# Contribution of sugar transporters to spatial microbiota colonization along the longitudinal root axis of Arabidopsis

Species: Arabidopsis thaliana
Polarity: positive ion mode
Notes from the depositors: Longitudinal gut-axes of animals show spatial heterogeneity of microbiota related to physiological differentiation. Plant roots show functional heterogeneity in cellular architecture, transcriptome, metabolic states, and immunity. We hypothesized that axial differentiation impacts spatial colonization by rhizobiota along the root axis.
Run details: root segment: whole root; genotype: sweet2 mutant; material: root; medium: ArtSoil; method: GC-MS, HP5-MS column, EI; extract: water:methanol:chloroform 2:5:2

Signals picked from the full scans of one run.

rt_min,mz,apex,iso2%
6.70,71.1,1.8e4,-
6.87,102.1,5.6e4,-
6.88,169.1,4.6e4,-
6.88,154.1,4.3e4,-
6.88,97.1,3.9e4,7
6.88,83.1,3.7e4,-
6.88,87.1,2.0e4,-
6.88,139.1,1.9e4,-
6.88,126.0,1.7e4,-
6.92,281.0,2.7e4,17
6.94,169.1,4.4e4,-
6.94,154.1,4.2e4,-
6.94,83.1,3.9e4,-
6.94,97.1,3.6e4,-
6.94,139.1,1.7e4,-
6.94,126.0,1.7e4,-
6.95,87.1,1.9e4,-
6.99,84.1,7.1e4,-
6.99,265.1,5.8e4,7
6.99,226.1,4.2e4,5
6.99,183.1,3.7e4,-
6.99,211.1,2.0e4,-
6.99,142.1,1.9e4,-
7.07,152.0,7.7e4,5
7.07,167.1,2.6e4,6
7.13,147.1,2.8e6,8
7.13,73.1,1.6e6,11
7.13,133.0,9.4e5,8
7.13,220.1,7.2e5,9
7.13,146.1,3.9e5,-
7.13,160.0,2.4e5,25
7.13,86.0,2.1e5,16
7.13,72.1,1.8e5,-
7.13,100.0,1.7e5,21
7.13,131.0,1.7e5,-
7.13,89.0,1.5e5,6
7.13,103.0,1.3e5,15
7.13,205.1,1.2e5,10
7.13,190.1,1.2e5,10
7.13,174.0,7.9e4,-
7.13,117.0,5.9e4,-
7.13,132.0,5.9e4,-
7.13,119.0,5.4e4,9
7.13,163.0,5.1e4,8
7.13,70.0,4.0e4,-
7.13,130.0,3.6e4,-
7.13,115.0,2.7e4,-
7.13,66.0,2.7e4,-
7.13,118.0,2.2e4,-
7.13,116.0,2.0e4,-
7.13,175.0,1.8e4,-
7.13,61.0,1.7e4,-
7.13,235.1,7.0e5,10
7.16,355.1,4.0e4,27
7.16,267.0,3.4e4,19
7.16,155.0,2.8e4,16
7.17,142.0,1.8e4,-
7.21,71.1,2.1e4,-
7.27,86.1,5.1e4,-
7.39,187.1,1.8e4,6
7.46,180.1,5.1e4,5
7.46,165.0,1.7e4,6
7.51,70.1,2.2e4,-
7.52,86.1,3.0e4,-
7.52,281.0,1.4e5,19
7.52,369.1,5.0e4,29
7.56,163.0,1.7e4,17
7.56,241.0,1.1e5,9
7.67,102.0,2.2e4,-
7.68,132.1,3.3e5,-
7.68,73.1,2.2e5,-
7.68,89.0,4.4e4,7
7.69,211.0,2.7e4,7
7.73,71.1,1.8e5,-
7.73,70.1,3.9e4,-
7.73,84.1,2.8e4,-
7.73,98.1,2.7e4,-
7.74,85.1,1.2e5,-
7.74,170.2,3.2e4,-
7.74,99.1,2.8e4,-
7.74,113.1,2.3e4,-
7.74,112.1,1.9e4,-
7.89,71.1,2.1e4,-
7.92,228.0,2.5e5,5
7.92,73.1,1.7e5,-
7.92,184.0,1.2e5,4
7.92,134.0,8.0e4,21
7.92,110.0,6.2e4,-
7.96,281.1,2.2e4,19
7.99,71.1,2.0e4,-
7.99,144.1,1.6e5,6
7.99,218.1,3.6e4,10
8.04,133.0,1.7e4,-
8.16,281.0,9.1e4,18
8.16,369.1,2.9e4,-
8.18,189.1,5.5e4,-
8.18,171.1,5.2e4,16
8.28,73.1,8.9e4,-
8.28,117.1,4.8e4,13
8.28,116.1,2.2e4,-
